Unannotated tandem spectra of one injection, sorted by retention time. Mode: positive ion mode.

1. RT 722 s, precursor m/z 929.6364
peaks = [(929.6477, 100), (870.6309, 27), (869.6272, 30), (848.6414, 5), (847.6390, 15), (809.6108, 6), (676.5052, 7), (675.5015, 8), (564.3755, 11), (521.3224, 5), (451.2440, 5), (405.2377, 5), (390.1935, 9), (363.1923, 6), (332.1479, 8), (331.1663, 6), (322.1841, 6), (303.1731, 6)]

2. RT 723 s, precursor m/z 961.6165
peaks = [(961.6292, 100), (959.6688, 67), (958.6646, 89), (957.6571, 14), (902.6151, 15), (901.6114, 13), (899.6489, 8), (898.6391, 9), (423.2051, 7), (406.1889, 11), (388.1785, 8), (367.1421, 15), (350.1334, 10), (349.1311, 39), (332.1206, 6), (331.1213, 13), (321.1366, 7), (303.1238, 11)]

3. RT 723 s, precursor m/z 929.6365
peaks = [(929.6498, 100), (927.5570, 6), (872.6378, 6), (871.6339, 9), (870.6341, 20), (869.6288, 29), (861.6070, 7), (848.6380, 9), (847.6441, 6), (757.5111, 6), (675.4922, 5), (451.2440, 7), (372.1742, 10), (367.1896, 6), (354.1728, 6), (349.1744, 11), (344.1876, 6), (304.1504, 5)]

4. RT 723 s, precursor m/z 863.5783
peaks = [(863.5869, 100), (861.5731, 78), (859.6282, 7), (803.5571, 14), (801.5523, 9), (743.5517, 8), (575.4305, 7), (367.1763, 8), (352.1154, 9), (351.1079, 14), (333.1013, 8), (311.1151, 17), (305.1039, 7), (293.1722, 9), (293.1064, 22), (275.0953, 9), (269.0802, 8), (247.0939, 7)]

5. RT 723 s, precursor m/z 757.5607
peaks = [(757.5718, 100), (754.5526, 4), (646.4491, 5), (645.4510, 18), (575.4319, 5), (561.4022, 4), (544.3672, 4), (516.3835, 13), (515.3845, 13), (432.2401, 6), (431.2601, 10), (403.2601, 4), (372.1029, 4), (371.0977, 4), (320.1518, 10), (283.2770, 4), (267.0005, 6), (223.0656, 5)]

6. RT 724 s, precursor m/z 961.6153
peaks = [(961.6237, 100), (959.6645, 42), (958.6601, 89), (957.6495, 7), (902.6032, 9), (901.5980, 14), (899.6399, 11), (898.6340, 10), (406.1856, 8), (405.1918, 6), (388.1724, 9), (367.1385, 13), (350.1306, 10), (349.1299, 41), (331.1190, 15), (321.1334, 10), (303.1244, 10), (285.1118, 11)]

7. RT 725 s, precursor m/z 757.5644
peaks = [(757.5699, 100), (646.4473, 7), (645.4470, 15), (545.3624, 2), (544.3639, 5), (517.3906, 2), (516.3828, 4), (515.3843, 12), (488.3721, 2), (432.2389, 10), (431.2549, 11), (403.2578, 3), (371.1005, 3), (320.1125, 3), (306.2070, 2), (281.0477, 2), (267.0010, 2), (223.0662, 2)]

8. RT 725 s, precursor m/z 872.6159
peaks = [(872.6200, 100), (870.6081, 29), (815.5623, 6), (812.6047, 8), (761.4927, 6), (760.4930, 6), (758.4785, 5), (700.4655, 5), (589.3506, 6), (420.1935, 10), (412.2180, 5), (374.1973, 4), (362.1635, 9), (360.1630, 6), (325.1271, 6), (323.1131, 11), (153.0538, 5), (136.1101, 4)]

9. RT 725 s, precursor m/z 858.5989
peaks = [(858.6064, 100), (856.6161, 42), (855.6064, 68), (803.5784, 27), (802.5521, 48), (801.5389, 31), (749.4533, 33), (691.5069, 31), (361.2339, 29), (335.2137, 36), (311.1146, 73), (309.0987, 38), (293.1742, 30), (293.1041, 37), (287.0944, 46), (249.1102, 29), (224.0941, 28), (122.0986, 28)]

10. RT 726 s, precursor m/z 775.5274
peaks = [(775.5306, 100), (772.5754, 2), (719.4615, 5), (665.4109, 4), (664.4096, 5), (663.4052, 17), (607.3495, 2), (603.3768, 2), (589.3322, 2), (553.2855, 3), (551.2808, 4), (495.2152, 2), (493.2713, 2), (420.3510, 2), (267.0854, 2), (265.0709, 3), (207.1315, 2), (190.1268, 2)]

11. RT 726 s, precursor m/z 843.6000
peaks = [(843.6018, 100), (841.5736, 4), (799.4977, 4), (785.5771, 7), (784.5809, 8), (783.5779, 13), (762.6110, 7), (761.6009, 8), (731.4733, 9), (671.4586, 4), (632.4670, 4), (631.4682, 4), (541.3829, 4), (518.2686, 4), (307.2001, 5), (305.1497, 6), (277.1527, 4), (261.1432, 4)]

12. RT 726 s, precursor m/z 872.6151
peaks = [(872.6167, 100), (870.6033, 40), (816.5849, 8), (815.5539, 6), (814.6137, 5), (812.5995, 7), (760.4901, 4), (758.4683, 8), (704.4532, 6), (700.4714, 4), (670.5096, 4), (420.1989, 10), (374.1939, 6), (362.1587, 5), (334.1678, 5), (323.1124, 20), (316.1519, 5), (305.1016, 6)]

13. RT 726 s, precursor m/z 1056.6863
peaks = [(1056.6910, 100), (1054.7399, 3), (1053.7408, 6), (998.7123, 3), (998.6651, 3), (997.6812, 7), (996.6706, 8), (936.6528, 4), (884.5428, 3), (518.2595, 3), (487.2752, 3), (457.3732, 3), (444.1980, 9), (426.1846, 3), (416.2041, 5), (398.1918, 5), (380.1930, 3), (373.2403, 3)]

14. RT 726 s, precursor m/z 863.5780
peaks = [(863.5782, 100), (861.5593, 72), (859.6000, 9), (609.4331, 9), (505.3336, 9), (362.1534, 14), (312.1161, 12), (311.1095, 44), (309.0945, 13), (305.1073, 18), (294.1046, 11), (293.0996, 29), (291.0822, 16), (287.0893, 17), (281.1002, 10), (277.0558, 10), (265.1066, 19), (247.0950, 14)]

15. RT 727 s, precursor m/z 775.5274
peaks = [(775.5353, 100), (773.5616, 2), (719.4752, 4), (718.5175, 2), (717.5211, 3), (665.4185, 2), (664.4139, 8), (663.4107, 23), (608.3482, 2), (605.3982, 2), (589.3363, 3), (551.2824, 4), (391.2834, 2), (335.2184, 2), (285.0954, 5), (267.0863, 7), (265.0700, 2), (221.0863, 5)]

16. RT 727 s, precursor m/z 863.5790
peaks = [(863.5892, 68), (861.5684, 100), (803.5756, 17), (802.5539, 21), (801.5528, 14), (691.4315, 12), (367.1767, 15), (312.1140, 10), (311.1127, 51), (309.0985, 18), (293.1032, 26), (291.0941, 11), (276.0983, 12), (275.0920, 23), (269.0826, 11), (265.1027, 12), (247.0993, 16), (211.0731, 13)]

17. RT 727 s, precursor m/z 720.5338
peaks = [(720.5391, 100), (660.5388, 9), (609.4238, 10), (608.4175, 26), (564.4274, 20), (548.3992, 15), (495.2580, 10), (453.3018, 17), (452.3033, 26), (410.2889, 13), (392.2786, 28), (389.2719, 9), (346.2681, 13), (340.1730, 10), (306.1362, 11), (280.1528, 9), (262.1434, 18), (234.1510, 29)]

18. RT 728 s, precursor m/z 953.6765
peaks = [(953.6821, 100), (898.6310, 35), (896.6290, 19), (489.3261, 20), (443.2113, 23), (424.2075, 19), (421.2584, 22), (406.1891, 38), (404.1641, 18), (388.1770, 24), (367.1317, 18), (360.1797, 26), (349.1233, 28), (344.1943, 19), (337.1347, 23), (324.1509, 25), (314.1760, 23), (296.1689, 24)]

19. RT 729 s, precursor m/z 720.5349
peaks = [(720.5409, 100), (609.4224, 8), (608.4150, 14), (566.4195, 7), (565.4305, 9), (564.4249, 15), (453.3039, 8), (452.3025, 47), (410.2888, 11), (392.2790, 12), (366.1483, 7), (346.2722, 6), (340.1777, 6), (280.1535, 8), (278.1412, 6), (260.1306, 8), (234.1485, 11), (181.1256, 7)]

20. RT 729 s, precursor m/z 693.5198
peaks = [(691.4988, 100), (691.4630, 39), (691.3329, 37), (691.0219, 57), (690.5170, 67), (689.4925, 77), (651.4766, 83), (539.4019, 57), (519.3608, 34), (411.2768, 100), (286.0984, 49)]

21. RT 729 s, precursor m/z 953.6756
peaks = [(953.6768, 100), (951.6595, 35), (949.6361, 22), (898.6375, 43), (896.6207, 36), (789.5463, 33), (784.5423, 25), (781.5249, 24), (605.4077, 22), (477.3188, 33), (431.2956, 30), (421.2574, 38), (415.2205, 25), (406.1885, 46), (404.1696, 55), (388.1748, 52), (370.1676, 27), (342.1740, 32)]

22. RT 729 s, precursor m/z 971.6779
peaks = [(971.6743, 100), (969.6818, 14), (968.7120, 7), (913.6812, 7), (911.6572, 15), (910.6370, 8), (889.6774, 7), (859.5853, 7), (775.5287, 9), (418.1828, 7), (403.1436, 8), (400.1799, 12), (354.1682, 11), (345.1762, 11), (326.1599, 7), (207.1337, 10), (122.0952, 11), (100.0760, 7)]

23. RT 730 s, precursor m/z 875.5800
peaks = [(875.5817, 100), (873.6213, 39), (872.6169, 49), (816.5641, 12), (815.5599, 18), (813.6043, 7), (812.5972, 7), (760.4903, 5), (703.4378, 7), (700.4705, 6), (420.1988, 4), (362.1583, 7), (324.1155, 9), (323.1120, 36), (305.1013, 22), (287.0916, 4), (277.1059, 7), (259.0957, 10)]

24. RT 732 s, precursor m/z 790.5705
peaks = [(790.5699, 100), (788.5795, 8), (787.5953, 8), (787.5620, 8), (787.0451, 9), (786.5423, 23), (705.5364, 9), (678.4407, 16), (659.4216, 9), (617.4048, 7), (548.3877, 17), (509.2993, 9), (345.7076, 10), (323.1076, 12), (287.0916, 9), (241.0842, 9), (184.0688, 7), (150.0949, 9)]

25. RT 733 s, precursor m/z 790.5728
peaks = [(790.5774, 100), (788.5883, 5), (787.5391, 6), (787.0518, 7), (786.5507, 13), (687.8545, 5), (678.4535, 17), (576.3903, 4), (566.3356, 10), (548.3860, 7), (505.2687, 6), (465.2494, 7), (464.2583, 6), (376.1754, 5), (348.1793, 5), (323.1139, 5), (305.0938, 4), (287.0837, 4)]

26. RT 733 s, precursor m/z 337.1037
peaks = [(337.1063, 100), (335.3017, 15), (335.2291, 12), (335.1788, 6), (224.1279, 8)]

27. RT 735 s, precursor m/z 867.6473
peaks = [(867.6467, 53), (865.6377, 83), (812.6060, 60), (810.5894, 37), (760.4973, 64), (700.4855, 35), (509.3070, 47), (486.3526, 36), (379.1751, 24), (378.1512, 22), (362.1607, 100), (360.1474, 21), (334.1628, 23), (332.1441, 22), (324.1183, 24), (323.1148, 66), (290.1849, 27), (243.1349, 22)]

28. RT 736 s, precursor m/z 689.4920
peaks = [(689.4977, 100), (687.5232, 14), (686.4464, 9), (685.4442, 5), (579.3884, 4), (578.3776, 13), (577.3722, 36), (549.1602, 5), (521.3149, 3), (467.2561, 4), (466.2477, 6), (465.2458, 14), (401.2616, 4), (354.1348, 3), (353.1231, 5), (298.2583, 4), (184.0713, 4), (161.0951, 4)]

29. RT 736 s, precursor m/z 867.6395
peaks = [(865.6449, 67), (865.1215, 23), (864.6099, 24), (812.6036, 100), (810.5866, 33), (760.4917, 26), (758.4753, 29), (755.5361, 25), (700.4794, 33), (617.3987, 21), (588.3584, 24), (519.3653, 51), (486.3569, 21), (362.1604, 79), (360.1502, 27), (334.1674, 30), (323.1145, 29), (316.1567, 21)]

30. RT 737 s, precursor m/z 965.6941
peaks = [(965.7011, 25), (963.6407, 28), (962.6450, 36), (961.6218, 30), (911.6470, 38), (910.6425, 57), (902.6418, 14), (858.5427, 19), (850.6216, 11), (798.5192, 24), (475.2619, 12), (419.1850, 20), (418.1887, 100), (400.1785, 55), (372.1802, 40), (367.1438, 15), (354.1686, 31), (349.1331, 29)]

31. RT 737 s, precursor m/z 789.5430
peaks = [(789.5502, 100), (787.5870, 15), (786.5834, 24), (786.0525, 7), (785.5507, 6), (729.5369, 9), (679.4532, 4), (678.4363, 9), (677.4241, 20), (675.4708, 7), (617.3998, 5), (565.3038, 5), (548.3945, 4), (505.2742, 5), (348.1823, 5), (279.0898, 7), (235.0990, 5), (207.1037, 4)]

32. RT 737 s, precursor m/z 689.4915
peaks = [(689.4974, 100), (687.5194, 10), (686.4517, 3), (629.4874, 2), (580.3826, 2), (579.3779, 5), (578.3723, 13), (577.3690, 21), (576.3177, 2), (503.3110, 2), (467.2604, 2), (466.2492, 6), (466.0087, 3), (465.2469, 8), (449.2490, 4), (398.2625, 2), (261.1226, 2), (235.1041, 3)]

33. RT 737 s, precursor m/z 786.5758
peaks = [(786.5834, 100), (784.5704, 36), (783.5782, 6), (729.5278, 12), (678.4493, 18), (677.4287, 39), (675.4647, 8), (674.4614, 36), (672.4417, 11), (617.4011, 6), (565.3020, 10), (562.3407, 10), (548.3915, 6), (547.2882, 6), (505.2745, 12), (280.0907, 10), (279.0884, 29), (235.0976, 19)]

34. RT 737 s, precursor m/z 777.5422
peaks = [(777.5500, 100), (775.5321, 21), (773.5889, 9), (717.5424, 7), (664.4156, 5), (523.3218, 5), (521.3177, 6), (497.3105, 11), (392.2859, 6), (291.1460, 6), (285.1141, 8), (284.0934, 5), (267.0887, 11), (249.0777, 14), (239.2368, 7), (221.0782, 6), (214.1648, 5), (161.0618, 5)]

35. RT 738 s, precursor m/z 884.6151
peaks = [(884.6223, 100), (882.6492, 4), (826.6412, 5), (825.6057, 5), (824.6015, 11), (777.5349, 5), (772.5077, 7), (509.2569, 5), (444.2633, 6), (392.1671, 7), (374.1627, 10), (356.1461, 8), (355.6766, 5), (346.1705, 4), (328.1553, 17), (317.1942, 5), (217.1087, 6), (122.0957, 7)]

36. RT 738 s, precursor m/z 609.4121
peaks = [(609.4157, 100), (607.4139, 2), (606.4435, 6), (479.2623, 3), (441.2305, 2), (369.2114, 2)]

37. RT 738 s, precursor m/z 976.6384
peaks = [(976.6468, 20), (974.6819, 25), (973.6796, 72), (972.6692, 100), (971.6675, 23), (917.6133, 7), (916.6276, 9), (911.6618, 10), (855.6129, 7), (801.5376, 8), (494.3063, 8), (493.2633, 8), (419.1836, 9), (418.1888, 8), (377.1223, 10), (373.1854, 13), (351.1165, 13), (201.0280, 7)]

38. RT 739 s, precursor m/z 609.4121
peaks = [(609.4175, 100), (607.3550, 2), (606.4407, 1), (442.2392, 1), (441.2327, 5), (369.2104, 2), (197.9740, 2)]

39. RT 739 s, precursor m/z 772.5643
peaks = [(772.5704, 100), (770.5432, 8), (768.5956, 9), (715.4913, 7), (689.5032, 7), (663.4301, 8), (660.4523, 8), (519.3616, 19), (393.2878, 7), (392.2866, 20), (391.2825, 56), (335.2185, 12), (313.2768, 6), (294.1870, 6), (235.0954, 7), (222.1599, 11), (207.1360, 13), (166.0942, 12)]

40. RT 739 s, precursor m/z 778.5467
peaks = [(778.5511, 100), (776.5477, 38), (775.5370, 47), (690.4916, 21), (663.4255, 27), (604.4839, 24), (580.4142, 22), (549.3439, 32), (498.3117, 38), (497.3123, 25), (475.3342, 27), (446.2828, 22), (319.1570, 22), (279.0812, 25), (267.0894, 26), (265.0666, 20), (214.1526, 22), (167.1808, 21)]

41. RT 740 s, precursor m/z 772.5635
peaks = [(772.5722, 81), (663.4121, 7), (661.4744, 7), (575.4238, 20), (520.3670, 14), (519.3710, 15), (397.1874, 7), (392.2902, 16), (391.2836, 100), (336.2256, 19), (335.2196, 64), (322.2137, 12), (279.1557, 12), (222.1586, 9), (207.1383, 8), (194.1270, 10), (166.0982, 7), (161.0942, 7)]

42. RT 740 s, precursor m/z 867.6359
peaks = [(867.6461, 100), (865.6233, 14), (810.5845, 16), (761.5094, 12), (734.5475, 12), (701.4893, 12), (698.4675, 14), (521.3627, 14), (520.3651, 20), (519.3652, 37), (486.3562, 46), (391.2854, 15), (380.1794, 13), (362.1666, 25), (344.1566, 13), (323.1147, 11), (207.1427, 13), (207.1047, 11)]

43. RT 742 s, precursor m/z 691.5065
peaks = [(691.5114, 100), (689.4973, 38), (689.4014, 1), (688.5281, 1), (675.4552, 1), (634.4297, 2), (633.4284, 1), (581.3986, 2), (580.3888, 8), (579.3857, 19), (578.3741, 2), (577.3695, 8), (468.2700, 4), (467.2607, 4), (466.2383, 2), (465.2403, 4), (421.2614, 1), (355.1346, 1)]

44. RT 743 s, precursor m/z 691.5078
peaks = [(691.5134, 100), (689.5008, 22), (635.4492, 1), (581.3882, 1), (580.3937, 4), (579.4821, 2), (579.3878, 17), (578.3787, 3), (577.3720, 7), (542.3859, 1), (468.2720, 3), (467.2623, 4), (465.2467, 2), (451.2534, 1), (449.2454, 2), (410.1903, 1), (353.1284, 1), (241.0734, 1)]

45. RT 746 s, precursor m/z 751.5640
peaks = [(751.5748, 100), (749.7723, 2), (749.5277, 3), (748.5502, 2), (747.5235, 2), (712.3857, 4), (711.3841, 6), (710.3800, 7), (709.3871, 9), (693.3563, 2), (645.4423, 3), (636.4386, 2), (543.3910, 2), (537.2667, 2), (533.3207, 1), (515.3954, 1), (469.3181, 7), (428.2621, 2)]

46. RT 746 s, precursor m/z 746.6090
peaks = [(744.5735, 27), (710.3974, 54), (709.3871, 45), (469.3253, 100), (406.3381, 80), (195.0145, 43), (184.0749, 34), (151.0801, 45)]

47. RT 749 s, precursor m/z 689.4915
peaks = [(689.4933, 100), (687.4395, 2), (633.4219, 2), (581.3812, 3), (580.3987, 2), (579.3815, 12), (578.3705, 11), (577.3683, 46), (521.3079, 3), (467.2541, 4), (466.2501, 6), (465.2404, 21), (459.3093, 2), (447.2668, 2), (447.2296, 2), (427.2661, 3), (353.1215, 4), (309.1493, 2)]

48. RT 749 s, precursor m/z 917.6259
peaks = [(917.6265, 100), (915.6437, 10), (914.6622, 13), (914.5248, 5), (857.6086, 12), (805.4931, 7), (789.4954, 9), (746.4789, 7), (745.4818, 15), (634.3600, 8), (594.3780, 5), (582.2679, 9), (351.1039, 15), (333.1006, 9), (305.1006, 11), (271.0964, 8), (153.0577, 7)]

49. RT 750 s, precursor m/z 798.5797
peaks = [(798.5762, 100), (796.6160, 7), (796.5793, 4), (795.5764, 14), (795.4255, 4), (743.5303, 8), (690.4878, 5), (689.4807, 8), (687.4558, 11), (686.4507, 32), (575.3385, 4), (574.3344, 18), (563.9236, 6), (399.2253, 4), (353.2323, 5), (317.2114, 7), (314.0929, 4), (233.0786, 7)]

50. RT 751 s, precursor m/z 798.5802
peaks = [(798.5848, 100), (796.6116, 3), (795.5901, 5), (743.5355, 1), (688.4677, 3), (687.4624, 6), (686.4561, 14), (575.3350, 2), (574.3317, 6), (557.3226, 2), (462.2181, 2), (445.2231, 2), (417.2307, 4), (399.2320, 2), (381.2244, 2), (361.2405, 2), (295.0752, 3), (184.0769, 2)]

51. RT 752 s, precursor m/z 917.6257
peaks = [(917.6315, 100), (915.6479, 10), (914.6625, 7), (859.6193, 4), (858.6139, 8), (857.6085, 19), (811.5108, 6), (748.4736, 5), (747.4924, 4), (745.4805, 24), (727.4735, 5), (634.3714, 9), (633.3634, 7), (333.1006, 5), (316.0877, 6), (245.0789, 7), (151.1210, 6), (146.1214, 15)]

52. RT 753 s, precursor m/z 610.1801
peaks = [(610.1852, 65), (418.9950, 21), (400.9854, 13), (357.0700, 31), (356.0692, 37), (355.0702, 100), (300.0663, 18), (299.0625, 38), (286.0102, 19), (285.0120, 45), (281.0511, 24), (268.0023, 12), (266.9982, 48), (239.0958, 48), (221.0851, 37), (167.0563, 15), (149.0454, 36), (147.0644, 26)]

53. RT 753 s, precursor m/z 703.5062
peaks = [(703.5114, 100), (701.5471, 4), (701.4722, 3), (645.5018, 3), (592.3880, 11), (591.3867, 26), (531.3566, 2), (511.3964, 2), (480.2780, 4), (479.2590, 11), (463.2779, 2), (462.2450, 4), (461.2582, 4), (367.1302, 2), (349.1227, 2), (325.2071, 3), (279.0887, 6), (205.1226, 2)]

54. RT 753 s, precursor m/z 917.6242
peaks = [(917.6334, 100), (915.7372, 8), (915.6537, 16), (914.6716, 18), (913.6722, 6), (859.6161, 9), (858.6078, 10), (857.6078, 16), (806.5092, 8), (805.5018, 11), (787.4897, 8), (747.5131, 6), (746.4937, 11), (745.4759, 20), (745.3706, 6), (636.3926, 5), (633.3615, 8), (352.0764, 8)]

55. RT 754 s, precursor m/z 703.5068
peaks = [(703.5123, 100), (701.5606, 1), (647.4518, 1), (594.3952, 1), (593.3922, 4), (592.3897, 10), (591.3882, 30), (535.3351, 1), (481.2733, 1), (480.2665, 3), (479.2607, 12), (462.2603, 1), (461.2483, 3), (405.1819, 1), (368.1402, 1), (367.1373, 2), (349.1302, 1)]

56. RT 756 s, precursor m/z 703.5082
peaks = [(703.5134, 100), (647.4471, 1), (593.3943, 3), (592.3916, 10), (591.3881, 33), (535.3258, 1), (480.2639, 3), (479.2636, 10), (461.2501, 2), (367.1372, 1)]

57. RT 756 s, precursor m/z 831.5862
peaks = [(831.5955, 100), (829.6395, 9), (828.6252, 6), (720.4752, 20), (719.4675, 8), (608.3499, 5), (607.3359, 7), (333.0932, 6), (314.1814, 8), (258.1498, 6), (167.1013, 8), (150.1261, 6)]

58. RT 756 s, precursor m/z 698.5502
peaks = [(681.5255, 7), (592.3878, 6), (591.3867, 100), (552.3997, 5), (551.3985, 5), (535.3219, 5), (495.3265, 5), (479.2620, 51), (461.2551, 11), (439.2707, 13), (327.1455, 14), (309.1346, 6), (253.0717, 15), (235.0579, 15), (207.0646, 18), (181.0497, 11), (163.0745, 5), (161.0567, 6)]

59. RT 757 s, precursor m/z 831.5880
peaks = [(769.4916, 23), (720.4757, 50), (719.4709, 100), (607.3446, 26), (589.3328, 21), (568.3636, 20), (151.1403, 23), (150.1284, 54), (149.1124, 18)]

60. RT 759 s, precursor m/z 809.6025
peaks = [(809.6097, 100), (805.5620, 7), (705.5092, 12), (704.5188, 42), (703.5176, 62), (679.4828, 7), (592.3916, 6), (591.3895, 18), (528.3607, 7), (527.3477, 6), (519.3708, 10), (337.7033, 7), (301.2187, 7), (261.0772, 6), (209.0786, 10), (131.1178, 7), (130.1609, 34), (70.9528, 7)]

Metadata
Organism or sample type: Tunicata
Mass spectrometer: Bruker Maxis qTOF
Preparation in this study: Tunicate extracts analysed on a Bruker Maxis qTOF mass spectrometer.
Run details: material: tunicate extract; method: Bruker Maxis qTOF; setting: South Africa marine collection
Project: South African Tunicate Collection
Accession: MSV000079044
